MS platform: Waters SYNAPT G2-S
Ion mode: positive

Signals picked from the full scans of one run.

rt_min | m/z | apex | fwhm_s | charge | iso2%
15.02 | 770.386 | 4.5e3 | 30 | - | -
15.02 | 771.388 | 4.0e3 | 26 | - | -
15.02 | 825.057 | 3.9e3 | 35 | - | -
15.02 | 770.572 | 3.7e3 | 25 | - | -
15.02 | 774.389 | 3.6e3 | 25 | - | -
15.02 | 769.144 | 3.6e3 | 38 | - | -
15.09 | 821.794 | 4.0e3 | 47 | - | -
15.09 | 798.409 | 3.2e3 | 34 | - | -
15.09 | 817.594 | 2.6e3 | 22 | - | -
15.17 | 828.973 | 6.0e3 | 21 | - | -
15.17 | 689.124 | 5.5e3 | 26 | - | -
15.17 | 759.965 | 5.4e3 | 17 | - | -
15.17 | 829.053 | 4.5e3 | 47 | - | -
15.17 | 746.627 | 4.1e3 | 42 | - | -
15.17 | 832.414 | 3.5e3 | 22 | - | -
15.17 | 837.418 | 2.4e3 | 38 | - | -
15.23 | 828.867 | 7.4e3 | 17 | - | -
15.23 | 813.958 | 7.4e3 | 21 | - | -
15.23 | 759.882 | 7.0e3 | 21 | - | -
15.23 | 746.213 | 6.8e3 | 21 | 3 | -
15.23 | 814.324 | 5.6e3 | 21 | - | -
15.23 | 688.962 | 5.3e3 | 30 | - | -
15.23 | 828.775 | 4.9e3 | 12 | - | -
15.23 | 828.691 | 4.9e3 | 12 | - | -
15.23 | 746.389 | 4.7e3 | 26 | - | -
15.23 | 814.131 | 4.6e3 | 63 | - | -
15.23 | 701.358 | 4.0e3 | 29 | - | -
15.23 | 746.474 | 4.0e3 | 29 | - | -
15.23 | 688.976 | 3.4e3 | 16 | - | -
15.23 | 759.720 | 3.3e3 | 38 | 3 | -
15.23 | 764.794 | 2.6e3 | 21 | - | -
15.23 | 689.348 | 1.9e3 | 25 | - | -
15.23 | 478.781 | 1.9e3 | 16 | - | -
15.31 | 624.286 | 5.8e3 | 17 | - | -
15.31 | 813.865 | 5.3e3 | 25 | - | -
15.31 | 616.298 | 5.0e3 | 17 | - | -
15.31 | 133.098 | 4.9e3 | 21 | - | -
15.31 | 759.796 | 4.2e3 | 33 | 3 | -
15.31 | 689.046 | 3.8e3 | 26 | - | -
15.31 | 543.130 | 3.5e3 | 26 | - | -
15.31 | 412.247 | 2.5e3 | 17 | - | -
15.31 | 807.215 | 2.5e3 | 33 | - | -
15.31 | 743.366 | 2.2e3 | 25 | - | -
15.37 | 747.194 | 5.0e3 | 16 | - | -
15.37 | 205.155 | 4.6e3 | 21 | - | -
15.37 | 347.120 | 4.5e3 | 17 | - | -
15.37 | 268.263 | 3.0e3 | 41 | - | -
15.37 | 115.087 | 2.8e3 | 29 | - | -
15.37 | 476.276 | 2.6e3 | 24 | - | -
15.37 | 508.757 | 2.3e3 | 21 | - | -
15.37 | 381.078 | 2.1e3 | 17 | - | -
15.37 | 345.100 | 2.0e3 | 16 | - | -
15.37 | 128.071 | 1.9e3 | 16 | - | -
15.37 | 307.042 | 1.8e3 | 21 | - | -
15.37 | 291.155 | 1.5e3 | 24 | - | -
15.37 | 273.144 | 1.4e3 | 16 | - | -
15.43 | 309.166 | 3.4e3 | 21 | - | -
15.43 | 426.155 | 2.7e3 | 21 | - | -
15.52 | 296.169 | 1.2e3 | 25 | - | -
15.52 | 551.802 | 8.9e2 | 17 | - | -
15.58 | 619.257 | 9.5e2 | 25 | - | -
15.58 | 651.138 | 6.7e2 | 17 | - | -
15.66 | 415.035 | 5.0e3 | 153 | 1 | -
15.66 | 158.093 | 3.9e3 | 29 | - | -
15.66 | 799.617 | 1.7e3 | 29 | - | -
15.66 | 818.718 | 1.2e3 | 29 | 1 | -
15.66 | 785.605 | 1.1e3 | 29 | - | -
15.72 | 813.634 | 4.7e3 | 32 | 1 | -
15.72 | 787.620 | 3.6e3 | 29 | 1 | -
15.72 | 802.632 | 3.6e3 | 20 | - | -
15.72 | 326.965 | 3.2e3 | 66 | 1 | -
15.72 | 839.647 | 3.2e3 | 20 | 1 | -
15.72 | 342.018 | 3.1e3 | 75 | - | -
15.72 | 775.617 | 3.0e3 | 37 | 1 | -
15.72 | 806.720 | 2.4e3 | 25 | - | -
15.72 | 773.597 | 2.0e3 | 24 | - | -
15.72 | 761.605 | 1.9e3 | 20 | 1 | -
15.72 | 792.704 | 1.8e3 | 29 | - | -
15.72 | 766.696 | 1.5e3 | 37 | - | -
15.72 | 825.635 | 1.2e3 | 25 | - | -
15.72 | 343.293 | 6.4e2 | 20 | - | -
15.72 | 578.125 | 5.7e2 | 42 | - | -
15.80 | 789.632 | 7.9e3 | 25 | 1 | 21
15.80 | 830.662 | 7.7e3 | 24 | - | -
15.80 | 827.649 | 7.5e3 | 25 | 1 | -
15.80 | 356.069 | 7.2e3 | 83 | - | -
15.80 | 801.634 | 5.8e3 | 25 | 1 | -
15.80 | 430.088 | 4.1e3 | 66 | - | -
15.80 | 768.702 | 3.5e3 | 16 | 1 | -
15.80 | 780.704 | 1.8e3 | 29 | 1 | -
15.80 | 400.983 | 1.4e3 | 95 | 1 | -
15.80 | 495.440 | 1.2e3 | 129 | - | -
15.80 | 766.683 | 1.2e3 | 58 | - | -
15.80 | 324.985 | 1.1e3 | 86 | - | -
15.80 | 241.106 | 1.1e3 | 49 | - | -
15.80 | 754.683 | 8.0e2 | 29 | - | -
15.80 | 401.234 | 6.7e2 | 46 | - | -
15.80 | 209.031 | 6.3e2 | 46 | - | -
15.80 | 192.980 | 5.8e2 | 62 | - | -
15.86 | 820.735 | 5.4e3 | 24 | 1 | -
15.86 | 794.722 | 5.0e3 | 24 | 1 | -
15.86 | 834.749 | 4.3e3 | 25 | 1 | -
15.86 | 266.999 | 3.4e3 | 86 | 1 | -
15.86 | 509.455 | 2.8e3 | 29 | - | -
15.86 | 787.612 | 2.7e3 | 42 | 1 | -
15.86 | 846.750 | 2.7e3 | 25 | 1 | -
15.86 | 343.014 | 1.9e3 | 71 | 1 | -
15.86 | 505.106 | 1.7e3 | 103 | - | -
15.86 | 521.453 | 1.6e3 | 37 | - | -
15.86 | 832.734 | 1.3e3 | 20 | 1 | -
15.86 | 547.471 | 1.2e3 | 42 | - | -
15.86 | 799.673 | 1.0e3 | 32 | - | -
15.86 | 371.064 | 9.5e2 | 124 | - | -
15.86 | 179.035 | 8.8e2 | 70 | - | -
15.86 | 825.688 | 7.2e2 | 37 | - | -
15.86 | 839.710 | 7.1e2 | 37 | - | -
15.86 | 842.727 | 7.0e2 | 29 | - | -
15.86 | 825.625 | 6.4e2 | 25 | - | -
15.86 | 837.592 | 5.8e2 | 44 | - | -
15.86 | 291.993 | 5.5e2 | 78 | - | -
15.92 | 808.735 | 6.8e3 | 25 | 1 | -
15.92 | 782.721 | 5.3e3 | 25 | 1 | 15
15.92 | 523.470 | 5.1e3 | 37 | 1 | -
15.92 | 357.067 | 4.7e3 | 66 | 1 | -
15.92 | 549.486 | 4.2e3 | 29 | 1 | -
15.92 | 575.501 | 3.0e3 | 36 | 1 | -
15.92 | 601.516 | 2.1e3 | 41 | 1 | -
15.92 | 496.338 | 1.8e3 | 32 | - | -
15.92 | 599.501 | 1.5e3 | 37 | 1 | -
15.92 | 807.722 | 1.2e3 | 24 | - | -
15.92 | 813.687 | 1.1e3 | 20 | - | -
15.92 | 209.011 | 9.8e2 | 61 | - | -
15.92 | 640.587 | 9.8e2 | 91 | - | -
15.92 | 222.085 | 9.0e2 | 70 | - | -
15.92 | 570.597 | 5.8e2 | 36 | - | -
15.92 | 311.294 | 5.6e2 | 62 | - | -
16.00 | 848.765 | 7.6e3 | 24 | 1 | -
16.00 | 796.735 | 6.9e3 | 34 | 1 | 18
16.00 | 537.485 | 6.0e3 | 34 | 1 | -
16.00 | 207.032 | 4.8e3 | 86 | - | -
16.00 | 603.530 | 3.4e3 | 36 | 1 | -
16.00 | 431.086 | 2.8e3 | 75 | 1 | -
16.00 | 563.501 | 2.5e3 | 29 | - | -
16.00 | 827.708 | 1.8e3 | 32 | - | -
16.00 | 268.978 | 1.7e3 | 66 | - | -
16.00 | 845.662 | 1.6e3 | 34 | - | -
16.00 | 371.101 | 1.5e3 | 58 | - | -
16.00 | 535.467 | 1.5e3 | 41 | 1 | -
16.00 | 797.751 | 1.5e3 | 46 | - | -
16.00 | 208.033 | 1.5e3 | 58 | - | -
16.00 | 489.053 | 1.5e3 | 46 | 1 | -
16.00 | 417.033 | 1.4e3 | 78 | - | -
16.00 | 811.740 | 1.4e3 | 29 | 1 | -
16.00 | 815.704 | 1.2e3 | 29 | 1 | -
16.00 | 445.118 | 1.1e3 | 110 | - | -
16.00 | 369.351 | 1.1e3 | 54 | - | -
16.00 | 835.740 | 9.4e2 | 58 | - | -
16.00 | 313.273 | 8.5e2 | 74 | - | -
16.00 | 120.983 | 8.2e2 | 74 | - | -
16.00 | 519.142 | 5.6e2 | 20 | - | -
16.00 | 563.072 | 5.2e2 | 66 | - | -
16.06 | 810.751 | 8.0e3 | 29 | 1 | 10
16.06 | 836.765 | 6.4e3 | 29 | 1 | -
16.06 | 577.517 | 6.0e3 | 29 | 1 | -
16.06 | 503.106 | 4.5e3 | 198 | 1 | -
16.06 | 603.535 | 3.6e3 | 36 | 1 | -
16.06 | 223.064 | 1.8e3 | 90 | - | -
16.06 | 833.701 | 1.6e3 | 32 | - | -
16.06 | 591.532 | 1.0e3 | 29 | - | -
16.06 | 297.217 | 1.0e3 | 224 | - | -
16.06 | 577.125 | 1.0e3 | 153 | - | -
16.06 | 841.721 | 8.6e2 | 34 | - | -
16.06 | 308.025 | 7.3e2 | 65 | - | -
16.06 | 832.741 | 7.2e2 | 62 | - | -
16.06 | 328.963 | 5.8e2 | 58 | - | -
16.14 | 838.780 | 4.6e3 | 34 | 1 | -
16.14 | 221.084 | 2.5e3 | 181 | - | -
16.14 | 668.618 | 2.4e3 | 37 | 1 | -
16.14 | 209.174 | 1.9e3 | 32 | - | -
16.14 | 829.723 | 1.5e3 | 32 | 1 | -
16.14 | 605.548 | 1.5e3 | 32 | - | -
16.14 | 801.691 | 1.1e3 | 41 | - | -
16.14 | 265.019 | 8.3e2 | 129 | - | -
16.14 | 844.734 | 7.7e2 | 34 | - | -
16.14 | 181.033 | 5.8e2 | 32 | - | -
16.20 | 758.568 | 6.7e3 | 25 | 1 | -
16.20 | 565.516 | 3.4e3 | 37 | 1 | -
16.20 | 807.575 | 1.8e3 | 29 | - | -
16.20 | 756.556 | 1.3e3 | 12 | - | -
16.20 | 297.045 | 8.5e2 | 115 | - | -
16.20 | 759.648 | 7.2e2 | 41 | - | -
16.20 | 413.265 | 7.2e2 | 124 | - | -
16.20 | 268.997 | 5.8e2 | 58 | - | -
16.20 | 195.113 | 4.7e2 | 24 | - | -
16.28 | 760.579 | 2.8e3 | 24 | 1 | -
16.28 | 579.530 | 2.6e3 | 46 | 1 | -
16.28 | 786.594 | 2.4e3 | 54 | - | -
16.28 | 522.595 | 2.4e3 | 136 | - | -
16.28 | 801.624 | 1.4e3 | 29 | - | -
16.28 | 638.604 | 7.9e2 | 29 | - | -
